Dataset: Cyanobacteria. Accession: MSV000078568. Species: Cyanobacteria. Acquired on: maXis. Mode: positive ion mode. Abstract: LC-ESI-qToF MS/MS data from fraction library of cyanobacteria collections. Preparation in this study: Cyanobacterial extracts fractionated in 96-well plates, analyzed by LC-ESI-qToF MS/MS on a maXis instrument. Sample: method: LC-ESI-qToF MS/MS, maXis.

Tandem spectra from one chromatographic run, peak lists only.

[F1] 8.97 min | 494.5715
| m/z | rel. int. |
|---|---|
| 494.5659 | 100 |
| 492.5609 | 4 |
| 492.2603 | 3 |
| 474.2262 | 2 |
| 446.1565 | 2 |
| 427.1797 | 3 |
| 413.0164 | 2 |
| 376.1744 | 2 |
| 288.9214 | 4 |
| 265.1151 | 2 |
| 226.9471 | 4 |
| 208.1721 | 2 |
| 176.9789 | 2 |
| 121.1016 | 3 |

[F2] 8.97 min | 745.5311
| m/z | rel. int. |
|---|---|
| 745.5211 | 100 |
| 743.5051 | 35 |
| 742.4982 | 6 |
| 741.4903 | 3 |
| 727.6053 | 3 |
| 703.6519 | 4 |
| 648.4206 | 3 |
| 524.8327 | 5 |
| 492.3442 | 3 |
| 319.0643 | 3 |
| 316.8887 | 4 |
| 264.0823 | 4 |
| 257.1614 | 4 |
| 174.9381 | 3 |

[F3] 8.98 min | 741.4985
| m/z | rel. int. |
|---|---|
| 741.4883 | 100 |
| 739.5403 | 28 |
| 739.4848 | 38 |
| 738.9396 | 19 |
| 725.5881 | 21 |
| 723.5308 | 18 |
| 687.5107 | 18 |
| 459.3354 | 17 |
| 341.1158 | 27 |
| 285.2486 | 20 |
| 265.1410 | 19 |
| 243.9370 | 19 |
| 226.9550 | 17 |
| 158.9647 | 17 |

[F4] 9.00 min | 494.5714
| m/z | rel. int. |
|---|---|
| 494.5656 | 100 |
| 491.3018 | 2 |
| 473.1902 | 2 |
| 448.1508 | 2 |
| 362.9287 | 3 |
| 331.0088 | 2 |
| 288.9217 | 3 |
| 266.1690 | 2 |
| 244.1605 | 2 |
| 242.2849 | 2 |
| 226.9460 | 5 |
| 220.9389 | 2 |
| 153.1615 | 2 |
| 111.1140 | 2 |

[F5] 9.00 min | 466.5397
| m/z | rel. int. |
|---|---|
| 466.5332 | 100 |
| 464.7981 | 8 |
| 398.8965 | 5 |
| 316.3039 | 8 |
| 305.1754 | 5 |
| 282.1272 | 6 |
| 242.2919 | 6 |
| 219.0975 | 7 |
| 198.0910 | 7 |
| 105.0661 | 5 |

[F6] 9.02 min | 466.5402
| m/z | rel. int. |
|---|---|
| 464.2028 | 51 |
| 463.2705 | 77 |
| 356.2846 | 93 |
| 343.3198 | 70 |
| 318.1215 | 70 |
| 270.3113 | 68 |
| 242.2788 | 100 |
| 226.9555 | 63 |

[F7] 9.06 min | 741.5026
| m/z | rel. int. |
|---|---|
| 741.5005 | 92 |
| 739.4891 | 100 |
| 738.4341 | 54 |
| 725.4910 | 62 |
| 685.6727 | 66 |
| 677.3801 | 55 |
| 676.7741 | 61 |
| 609.4451 | 55 |
| 501.2994 | 58 |
| 387.7216 | 54 |
| 279.0827 | 58 |
| 231.1366 | 54 |
| 184.1185 | 54 |
| 164.9211 | 54 |

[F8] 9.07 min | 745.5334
| m/z | rel. int. |
|---|---|
| 743.5045 | 100 |
| 742.4982 | 8 |
| 741.4977 | 10 |
| 709.3735 | 8 |
| 674.9082 | 7 |
| 664.4526 | 9 |
| 494.5547 | 8 |
| 466.5324 | 10 |
| 426.4353 | 9 |
| 387.1899 | 7 |
| 363.2150 | 8 |
| 230.9316 | 11 |
| 226.9498 | 11 |
| 208.0601 | 8 |

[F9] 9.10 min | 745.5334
| m/z | rel. int. |
|---|---|
| 745.5231 | 100 |
| 743.6311 | 1 |
| 743.5065 | 23 |
| 742.4995 | 1 |
| 741.4860 | 1 |
| 709.3782 | 2 |
| 541.7918 | 1 |
| 521.1586 | 2 |
| 494.5773 | 2 |
| 480.8494 | 2 |
| 364.7315 | 2 |
| 317.2213 | 1 |
| 203.1739 | 1 |
| 159.1125 | 1 |

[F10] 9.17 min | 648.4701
| m/z | rel. int. |
|---|---|
| 646.4388 | 40 |
| 633.6298 | 46 |
| 632.6295 | 47 |
| 505.7396 | 42 |
| 437.2771 | 94 |
| 437.1895 | 30 |
| 436.2857 | 100 |
| 432.0221 | 35 |
| 420.2715 | 30 |
| 379.2412 | 29 |
| 376.2935 | 30 |
| 367.2751 | 28 |
| 242.9243 | 28 |
| 226.9436 | 37 |

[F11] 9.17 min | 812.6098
| m/z | rel. int. |
|---|---|
| 812.6028 | 100 |
| 810.5641 | 6 |
| 809.5338 | 7 |
| 745.5212 | 5 |
| 738.3812 | 6 |
| 677.3501 | 5 |
| 517.8289 | 5 |
| 430.9332 | 6 |
| 319.1847 | 6 |
| 249.1084 | 6 |
| 242.9212 | 6 |
| 227.0221 | 5 |
| 226.9524 | 8 |
| 146.1111 | 7 |

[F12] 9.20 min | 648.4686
| m/z | rel. int. |
|---|---|
| 648.4599 | 100 |
| 646.4526 | 4 |
| 645.4755 | 4 |
| 633.6467 | 11 |
| 632.6293 | 6 |
| 515.9014 | 4 |
| 437.2894 | 7 |
| 436.2819 | 19 |
| 436.1939 | 4 |
| 430.9220 | 5 |
| 418.2682 | 6 |
| 388.1967 | 4 |
| 226.9511 | 9 |
| 217.0812 | 4 |

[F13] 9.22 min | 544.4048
| m/z | rel. int. |
|---|---|
| 544.3985 | 100 |
| 542.7245 | 8 |
| 542.3556 | 11 |
| 497.6049 | 8 |
| 417.6609 | 7 |
| 402.2602 | 13 |
| 360.2646 | 7 |
| 325.2697 | 7 |
| 277.1917 | 7 |
| 252.8675 | 12 |
| 248.1674 | 11 |
| 245.0949 | 7 |
| 191.0720 | 11 |
| 120.0417 | 7 |

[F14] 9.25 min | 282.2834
| m/z | rel. int. |
|---|---|
| 247.2370 | 73 |
| 242.2520 | 86 |
| 241.1349 | 90 |
| 224.1169 | 100 |
| 214.2084 | 86 |
| 210.1842 | 77 |
| 201.9618 | 69 |
| 77.0102 | 73 |

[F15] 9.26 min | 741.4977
| m/z | rel. int. |
|---|---|
| 741.4899 | 100 |
| 697.8088 | 38 |
| 650.2665 | 33 |
| 634.2671 | 36 |
| 507.3171 | 35 |
| 496.1672 | 34 |
| 467.5318 | 36 |
| 430.9134 | 54 |
| 381.2211 | 35 |
| 373.1924 | 39 |
| 226.9491 | 54 |
| 213.1668 | 40 |
| 205.1250 | 41 |
| 118.1216 | 36 |

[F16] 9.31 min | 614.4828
| m/z | rel. int. |
|---|---|
| 612.3135 | 15 |
| 569.3601 | 16 |
| 556.8491 | 16 |
| 403.3448 | 19 |
| 403.0170 | 16 |
| 402.2927 | 100 |
| 396.1858 | 24 |
| 335.2332 | 14 |
| 317.2175 | 15 |
| 284.8883 | 16 |
| 282.3108 | 18 |
| 260.1280 | 17 |
| 249.0423 | 16 |
| 243.9395 | 16 |

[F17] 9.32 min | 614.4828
| m/z | rel. int. |
|---|---|
| 614.4766 | 100 |
| 612.4716 | 6 |
| 610.5235 | 4 |
| 607.8610 | 3 |
| 588.0193 | 4 |
| 546.4493 | 5 |
| 505.8656 | 3 |
| 403.3023 | 6 |
| 402.2990 | 14 |
| 334.2289 | 3 |
| 312.3240 | 3 |
| 179.1434 | 3 |
| 160.0859 | 4 |
| 53.9459 | 4 |

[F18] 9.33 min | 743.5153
| m/z | rel. int. |
|---|---|
| 743.5048 | 100 |
| 741.4914 | 31 |
| 726.4836 | 15 |
| 725.4910 | 10 |
| 707.4921 | 11 |
| 675.5392 | 10 |
| 673.4613 | 11 |
| 498.9064 | 6 |
| 450.8393 | 10 |
| 397.3284 | 7 |
| 393.2259 | 9 |
| 349.1206 | 11 |
| 243.0518 | 7 |
| 226.9474 | 8 |

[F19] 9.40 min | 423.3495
| m/z | rel. int. |
|---|---|
| 423.3442 | 100 |
| 421.2142 | 4 |
| 413.3633 | 3 |
| 411.8229 | 3 |
| 403.8125 | 3 |
| 393.2201 | 3 |
| 325.0856 | 4 |
| 295.1957 | 3 |
| 288.9230 | 5 |
| 219.1474 | 3 |
| 218.9382 | 3 |
| 150.9573 | 3 |
| 119.0859 | 3 |
| 90.9740 | 3 |

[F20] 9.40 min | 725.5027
| m/z | rel. int. |
|---|---|
| 723.4800 | 100 |
| 722.4902 | 61 |
| 688.5021 | 54 |
| 686.4373 | 72 |
| 685.4371 | 76 |
| 599.5138 | 60 |
| 486.3243 | 49 |
| 469.5511 | 52 |
| 320.8542 | 80 |
| 315.2177 | 54 |
| 309.2461 | 52 |
| 226.9507 | 51 |
| 211.1226 | 47 |
| 98.9813 | 55 |

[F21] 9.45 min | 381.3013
| m/z | rel. int. |
|---|---|
| 379.1880 | 45 |
| 372.2476 | 51 |
| 363.3351 | 46 |
| 341.2374 | 48 |
| 246.1775 | 49 |
| 226.9437 | 64 |
| 224.2006 | 49 |
| 210.1297 | 48 |
| 158.9699 | 100 |
| 145.9407 | 54 |
| 113.0740 | 42 |
| 109.1051 | 45 |
| 106.9187 | 42 |
| 95.0512 | 51 |

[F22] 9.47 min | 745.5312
| m/z | rel. int. |
|---|---|
| 745.5259 | 100 |
| 743.5084 | 60 |
| 743.4308 | 9 |
| 698.3467 | 11 |
| 680.4225 | 9 |
| 473.9238 | 9 |
| 447.0449 | 9 |
| 389.7053 | 9 |
| 249.8890 | 9 |
| 246.8621 | 9 |
| 237.1557 | 10 |
| 226.9557 | 19 |
| 158.9663 | 14 |
| 147.1142 | 10 |

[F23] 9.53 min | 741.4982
| m/z | rel. int. |
|---|---|
| 741.4882 | 100 |
| 738.1309 | 42 |
| 703.5595 | 37 |
| 519.0741 | 43 |
| 469.2876 | 39 |
| 456.8416 | 44 |
| 430.9173 | 45 |
| 421.3607 | 48 |
| 383.3051 | 39 |
| 381.2931 | 62 |
| 301.1375 | 39 |
| 263.1797 | 46 |
| 257.0710 | 40 |
| 107.0850 | 42 |

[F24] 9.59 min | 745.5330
| m/z | rel. int. |
|---|---|
| 745.5234 | 100 |
| 743.5066 | 4 |

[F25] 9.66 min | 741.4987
| m/z | rel. int. |
|---|---|
| 741.4894 | 100 |
| 651.4989 | 25 |
| 613.4812 | 24 |
| 582.7977 | 25 |
| 485.0962 | 31 |
| 460.1364 | 25 |
| 362.9241 | 24 |
| 310.1989 | 31 |
| 307.0659 | 27 |
| 243.9302 | 33 |
| 226.9465 | 48 |
| 158.9593 | 27 |
| 146.1133 | 25 |
| 128.9541 | 23 |

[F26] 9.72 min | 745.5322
| m/z | rel. int. |
|---|---|
| 743.5041 | 100 |
| 742.9525 | 8 |
| 742.4907 | 8 |
| 742.4209 | 7 |
| 741.4854 | 9 |
| 709.3811 | 10 |
| 642.9318 | 7 |
| 598.4308 | 9 |
| 540.8284 | 7 |
| 479.3839 | 6 |
| 467.5352 | 6 |
| 332.9305 | 10 |
| 226.9503 | 16 |
| 158.9644 | 8 |

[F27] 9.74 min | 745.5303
| m/z | rel. int. |
|---|---|
| 745.5219 | 94 |
| 743.5081 | 100 |
| 743.3824 | 4 |
| 742.4939 | 5 |
| 741.4856 | 7 |
| 726.5090 | 3 |
| 709.3881 | 5 |
| 708.4637 | 4 |
| 540.8840 | 4 |
| 536.3895 | 4 |
| 494.5677 | 6 |
| 362.9357 | 4 |
| 280.8114 | 3 |
| 226.9495 | 7 |

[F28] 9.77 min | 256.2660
| m/z | rel. int. |
|---|---|
| 256.2624 | 100 |
| 254.1685 | 4 |
| 238.2502 | 4 |
| 233.0532 | 5 |
| 217.8911 | 5 |
| 214.9193 | 4 |
| 207.1707 | 4 |
| 189.1625 | 5 |
| 187.0932 | 3 |
| 181.1224 | 5 |
| 165.1617 | 4 |
| 156.0916 | 4 |
| 125.1471 | 4 |
| 111.1244 | 3 |

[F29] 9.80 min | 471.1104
| m/z | rel. int. |
|---|---|
| 471.1035 | 100 |
| 468.5451 | 10 |
| 467.5386 | 12 |
| 404.0484 | 4 |
| 395.1840 | 5 |
| 286.0243 | 4 |
| 268.9587 | 4 |
| 254.0264 | 4 |
| 206.0862 | 5 |
| 174.1067 | 6 |
| 173.1183 | 5 |
| 172.1152 | 38 |
| 128.1425 | 6 |
| 116.0528 | 4 |

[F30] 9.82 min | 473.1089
| m/z | rel. int. |
|---|---|
| 471.3226 | 22 |
| 471.1026 | 100 |
| 468.5635 | 8 |
| 436.4174 | 7 |
| 414.0146 | 7 |
| 286.0318 | 8 |
| 285.2542 | 7 |
| 269.0172 | 7 |
| 261.1302 | 8 |
| 253.1071 | 6 |
| 174.1144 | 7 |
| 173.1237 | 9 |
| 172.1142 | 31 |
| 116.0519 | 30 |

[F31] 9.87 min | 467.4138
| m/z | rel. int. |
|---|---|
| 467.4072 | 100 |
| 462.2024 | 3 |
| 444.8880 | 2 |
| 425.1461 | 2 |
| 400.7958 | 3 |
| 270.3108 | 4 |
| 243.2941 | 3 |
| 242.2782 | 5 |
| 240.8076 | 3 |
| 218.2474 | 2 |
| 172.1176 | 3 |
| 165.0905 | 3 |
| 116.0478 | 3 |
| 113.1290 | 3 |

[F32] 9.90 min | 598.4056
| m/z | rel. int. |
|---|---|
| 598.3987 | 100 |
| 596.4156 | 11 |
| 596.3455 | 9 |
| 595.9130 | 10 |
| 527.7964 | 10 |
| 362.9177 | 9 |
| 324.7853 | 11 |
| 323.1804 | 10 |
| 244.1051 | 10 |
| 234.9934 | 11 |
| 226.9517 | 13 |
| 224.9252 | 9 |
| 186.8896 | 9 |
| 158.9623 | 11 |

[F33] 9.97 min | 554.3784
| m/z | rel. int. |
|---|---|
| 554.3730 | 100 |
| 551.8930 | 19 |
| 551.6336 | 9 |
| 551.3305 | 15 |
| 543.3732 | 10 |
| 516.0109 | 10 |
| 488.3954 | 9 |
| 484.3659 | 10 |
| 468.9878 | 9 |
| 417.7383 | 11 |
| 402.7985 | 11 |
| 297.2417 | 8 |
| 276.1489 | 9 |
| 271.1772 | 8 |

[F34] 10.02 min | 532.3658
| m/z | rel. int. |
|---|---|
| 530.8437 | 57 |
| 530.5231 | 33 |
| 530.3779 | 51 |
| 529.3840 | 39 |
| 521.8613 | 51 |
| 521.3669 | 100 |
| 471.8044 | 39 |
| 444.3806 | 83 |
| 347.2739 | 32 |
| 337.2660 | 34 |
| 232.1288 | 32 |
| 188.1025 | 38 |
| 183.1261 | 34 |
| 158.9604 | 46 |

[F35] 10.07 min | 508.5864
| m/z | rel. int. |
|---|---|
| 508.5798 | 100 |
| 502.6646 | 4 |
| 492.5363 | 4 |
| 459.3131 | 4 |
| 410.4793 | 4 |
| 398.2367 | 5 |
| 380.7775 | 5 |
| 366.2344 | 4 |
| 306.9162 | 5 |
| 284.3369 | 6 |
| 256.2998 | 7 |
| 254.1440 | 5 |
| 232.1274 | 6 |
| 172.1140 | 5 |

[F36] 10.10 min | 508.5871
| m/z | rel. int. |
|---|---|
| 508.5810 | 100 |
| 500.3574 | 4 |
| 498.4893 | 4 |
| 471.0994 | 6 |
| 469.8032 | 4 |
| 465.5076 | 4 |
| 284.3290 | 4 |
| 276.1491 | 6 |
| 270.3095 | 7 |
| 256.3039 | 5 |
| 254.1448 | 7 |
| 242.2926 | 5 |
| 226.9524 | 6 |
| 210.1124 | 4 |

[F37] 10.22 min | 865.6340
| m/z | rel. int. |
|---|---|
| 865.6276 | 100 |
| 856.0571 | 10 |
| 731.8204 | 11 |
| 663.4835 | 14 |
| 512.8506 | 10 |
| 483.1705 | 10 |
| 477.7695 | 9 |
| 388.8357 | 10 |
| 362.9244 | 9 |
| 269.1129 | 9 |
| 262.8805 | 10 |
| 262.2580 | 9 |
| 226.9533 | 11 |
| 158.9604 | 11 |

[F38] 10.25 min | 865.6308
| m/z | rel. int. |
|---|---|
| 865.6202 | 100 |
| 816.7216 | 8 |
| 728.7883 | 10 |
| 683.4973 | 8 |
| 599.9075 | 9 |
| 580.8445 | 9 |
| 469.3189 | 11 |
| 456.8443 | 10 |
| 430.9100 | 11 |
| 321.8643 | 11 |
| 226.9511 | 17 |
| 196.2047 | 8 |
| 172.1167 | 10 |
| 166.1275 | 10 |

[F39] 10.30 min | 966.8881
| m/z | rel. int. |
|---|---|
| 496.5746 | 10 |
| 496.3073 | 7 |
| 495.5690 | 64 |
| 495.2960 | 23 |
| 494.5659 | 100 |
| 489.0320 | 5 |
| 479.8371 | 6 |
| 467.2167 | 6 |
| 466.5329 | 5 |
| 345.6514 | 5 |
| 321.8534 | 5 |
| 303.0475 | 6 |
| 226.9490 | 15 |
| 158.9657 | 6 |

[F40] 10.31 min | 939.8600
| m/z | rel. int. |
|---|---|
| 906.5749 | 5 |
| 858.6077 | 5 |
| 497.3195 | 5 |
| 473.2591 | 6 |
| 468.5382 | 10 |
| 467.8235 | 5 |
| 467.5330 | 39 |
| 467.4671 | 6 |
| 467.4039 | 7 |
| 466.5307 | 100 |
| 352.8935 | 5 |
| 228.1539 | 5 |
| 226.9498 | 15 |
| 158.9644 | 9 |

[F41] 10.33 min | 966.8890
| m/z | rel. int. |
|---|---|
| 515.9016 | 5 |
| 499.9156 | 5 |
| 496.5685 | 12 |
| 496.3075 | 7 |
| 496.0382 | 5 |
| 495.5690 | 54 |
| 495.3001 | 22 |
| 494.5657 | 100 |
| 488.3155 | 6 |
| 413.2657 | 5 |
| 389.0051 | 5 |
| 362.9285 | 9 |
| 226.9467 | 4 |
| 200.9559 | 5 |

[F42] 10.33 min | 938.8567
| m/z | rel. int. |
|---|---|
| 938.8545 | 9 |
| 634.8673 | 8 |
| 589.4048 | 9 |
| 468.5401 | 10 |
| 467.5327 | 29 |
| 466.5358 | 100 |
| 402.2668 | 10 |
| 377.2441 | 8 |
| 362.9218 | 15 |
| 308.8897 | 10 |
| 294.9445 | 12 |
| 281.0719 | 10 |
| 242.9151 | 9 |
| 226.9519 | 34 |

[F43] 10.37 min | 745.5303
| m/z | rel. int. |
|---|---|
| 745.5225 | 100 |
| 743.5701 | 9 |
| 743.5034 | 19 |
| 742.5502 | 13 |
| 727.4993 | 9 |
| 709.3809 | 16 |
| 615.2081 | 9 |
| 586.4410 | 11 |
| 522.5997 | 11 |
| 495.5591 | 13 |
| 385.1906 | 8 |
| 361.3941 | 8 |
| 226.9457 | 16 |
| 158.9594 | 15 |

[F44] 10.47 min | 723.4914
| m/z | rel. int. |
|---|---|
| 721.5157 | 40 |
| 721.4740 | 28 |
| 705.5381 | 26 |
| 688.5223 | 36 |
| 686.4351 | 45 |
| 685.4343 | 100 |
| 671.3081 | 24 |
| 599.5001 | 26 |
| 456.8413 | 27 |
| 430.9173 | 25 |
| 362.9230 | 33 |
| 311.9238 | 24 |
| 226.9510 | 57 |
| 158.9628 | 33 |

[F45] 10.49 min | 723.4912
| m/z | rel. int. |
|---|---|
| 721.5106 | 100 |
| 721.4711 | 46 |
| 687.7806 | 30 |
| 687.4417 | 42 |
| 686.4285 | 90 |
| 685.4333 | 99 |
| 522.5934 | 37 |
| 512.2682 | 33 |
| 498.9053 | 30 |
| 471.1097 | 33 |
| 456.8363 | 27 |
| 375.2156 | 27 |
| 226.9480 | 39 |
| 158.9650 | 52 |

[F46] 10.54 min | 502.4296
| m/z | rel. int. |
|---|---|
| 500.5094 | 53 |
| 437.8284 | 41 |
| 409.2178 | 37 |
| 389.8510 | 40 |
| 388.8511 | 64 |
| 386.8757 | 42 |
| 335.8966 | 38 |
| 321.8545 | 38 |
| 273.1299 | 38 |
| 228.9511 | 38 |
| 227.9545 | 46 |
| 226.9512 | 100 |
| 184.8856 | 43 |
| 121.0640 | 37 |

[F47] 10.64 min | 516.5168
| m/z | rel. int. |
|---|---|
| 514.5382 | 7 |
| 514.4202 | 100 |
| 513.4078 | 24 |
| 493.3589 | 9 |
| 491.0054 | 7 |
| 378.9113 | 9 |
| 310.9095 | 14 |
| 267.0915 | 8 |
| 235.1237 | 8 |
| 226.9470 | 21 |
| 185.8890 | 9 |
| 174.1093 | 9 |
| 158.9617 | 11 |
| 146.1205 | 9 |

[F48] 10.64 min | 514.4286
| m/z | rel. int. |
|---|---|
| 514.4216 | 100 |
| 512.3347 | 4 |
| 511.8669 | 2 |
| 511.3234 | 5 |
| 453.7905 | 3 |
| 414.2713 | 2 |
| 408.7921 | 2 |
| 378.8115 | 3 |
| 328.8499 | 2 |
| 243.9378 | 4 |
| 242.9238 | 3 |
| 227.9475 | 2 |
| 226.9494 | 9 |
| 101.9838 | 2 |

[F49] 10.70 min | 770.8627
| m/z | rel. int. |
|---|---|
| 766.5629 | 13 |
| 634.9728 | 10 |
| 634.9376 | 10 |
| 634.8815 | 21 |
| 631.0218 | 10 |
| 566.8918 | 34 |
| 498.9019 | 46 |
| 494.5449 | 10 |
| 430.9168 | 24 |
| 362.9245 | 12 |
| 250.8800 | 11 |
| 227.9525 | 17 |
| 226.9505 | 100 |
| 158.9610 | 14 |

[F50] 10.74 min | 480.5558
| m/z | rel. int. |
|---|---|
| 480.5492 | 100 |
| 478.2522 | 2 |
| 478.0825 | 1 |
| 462.4585 | 2 |
| 445.2798 | 2 |
| 444.1489 | 1 |
| 434.8401 | 1 |
| 413.3033 | 1 |
| 395.9092 | 1 |
| 279.2830 | 1 |
| 256.3033 | 1 |
| 254.2894 | 3 |
| 242.9214 | 1 |
| 158.9621 | 3 |

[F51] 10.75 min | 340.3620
| m/z | rel. int. |
|---|---|
| 338.3457 | 100 |
| 338.3073 | 42 |
| 338.2488 | 41 |
| 322.2539 | 62 |
| 307.2898 | 53 |
| 299.3106 | 50 |
| 275.9171 | 57 |
| 254.2739 | 47 |
| 195.1441 | 53 |
| 184.1703 | 62 |
| 150.1371 | 64 |

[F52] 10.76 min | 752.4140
| m/z | rel. int. |
|---|---|
| 749.7122 | 12 |
| 749.5246 | 16 |
| 712.3809 | 31 |
| 711.4656 | 9 |
| 711.3787 | 81 |
| 710.3849 | 70 |
| 709.3793 | 100 |
| 695.3376 | 17 |
| 530.8270 | 9 |
| 291.1817 | 10 |
| 226.9525 | 22 |
| 161.1275 | 11 |
| 158.9646 | 15 |
| 107.9624 | 11 |

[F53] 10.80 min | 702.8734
| m/z | rel. int. |
|---|---|
| 700.5164 | 19 |
| 634.8658 | 11 |
| 566.8846 | 28 |
| 498.9498 | 10 |
| 498.8979 | 16 |
| 437.1939 | 10 |
| 431.9198 | 12 |
| 430.9118 | 100 |
| 421.7905 | 9 |
| 380.8940 | 10 |
| 362.9293 | 49 |
| 228.9513 | 14 |
| 226.9511 | 81 |
| 158.9613 | 23 |

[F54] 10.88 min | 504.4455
| m/z | rel. int. |
|---|---|
| 504.4421 | 100 |
| 502.4914 | 27 |
| 502.4203 | 31 |
| 501.4664 | 33 |
| 501.3427 | 37 |
| 456.8480 | 25 |
| 439.1586 | 28 |
| 437.2264 | 26 |
| 309.1597 | 26 |
| 301.1804 | 24 |
| 256.3006 | 28 |
| 188.0997 | 34 |
| 184.8864 | 49 |
| 150.9872 | 24 |

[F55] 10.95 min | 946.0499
| m/z | rel. int. |
|---|---|
| 920.7812 | 10 |
| 777.5529 | 10 |
| 566.8852 | 14 |
| 523.6049 | 30 |
| 522.5980 | 15 |
| 495.5692 | 34 |
| 494.5674 | 100 |
| 468.3413 | 11 |
| 452.4854 | 13 |
| 438.4974 | 13 |
| 427.7764 | 10 |
| 385.1758 | 10 |
| 362.9239 | 12 |
| 226.9469 | 30 |

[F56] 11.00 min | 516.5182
| m/z | rel. int. |
|---|---|
| 514.5267 | 58 |
| 514.4883 | 34 |
| 514.4136 | 76 |
| 504.3180 | 33 |
| 474.4666 | 61 |
| 388.8445 | 36 |
| 379.9188 | 44 |
| 313.1724 | 45 |
| 311.9300 | 34 |
| 268.3168 | 42 |
| 264.2658 | 36 |
| 243.9467 | 62 |
| 242.9243 | 51 |
| 226.9548 | 100 |

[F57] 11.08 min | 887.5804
| m/z | rel. int. |
|---|---|
| 887.5681 | 100 |
| 827.5627 | 10 |
| 809.5587 | 10 |
| 609.2689 | 12 |
| 593.2706 | 15 |
| 591.2555 | 21 |
| 525.8179 | 11 |
| 494.5605 | 11 |
| 439.5004 | 9 |
| 416.8028 | 9 |
| 270.9214 | 9 |
| 259.1247 | 10 |
| 226.9521 | 15 |
| 158.9722 | 10 |

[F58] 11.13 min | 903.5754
| m/z | rel. int. |
|---|---|
| 871.5509 | 24 |
| 770.8552 | 24 |
| 663.3040 | 32 |
| 662.3044 | 67 |
| 661.2983 | 100 |
| 576.2679 | 32 |
| 575.2605 | 79 |
| 547.2692 | 24 |
| 521.2537 | 25 |
| 520.2398 | 26 |
| 515.2419 | 49 |
| 294.9351 | 37 |
| 226.9515 | 65 |
| 158.9654 | 24 |

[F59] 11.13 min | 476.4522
| m/z | rel. int. |
|---|---|
| 474.7837 | 29 |
| 474.4604 | 54 |
| 474.2666 | 27 |
| 474.0987 | 41 |
| 410.2488 | 29 |
| 343.9656 | 35 |
| 341.1328 | 29 |
| 265.2687 | 27 |
| 264.2659 | 100 |
| 256.3026 | 28 |
| 199.0863 | 25 |
| 173.1126 | 29 |
| 158.9591 | 26 |
| 90.9341 | 31 |

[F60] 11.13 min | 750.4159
| m/z | rel. int. |
|---|---|
| 748.7511 | 7 |
| 747.8436 | 7 |
| 746.8350 | 8 |
| 713.3856 | 9 |
| 712.3807 | 16 |
| 711.3721 | 57 |
| 710.3808 | 44 |
| 709.3763 | 100 |
| 709.2408 | 7 |
| 693.3589 | 12 |
| 524.8307 | 7 |
| 498.8957 | 7 |
| 226.9499 | 10 |
| 152.9616 | 7 |
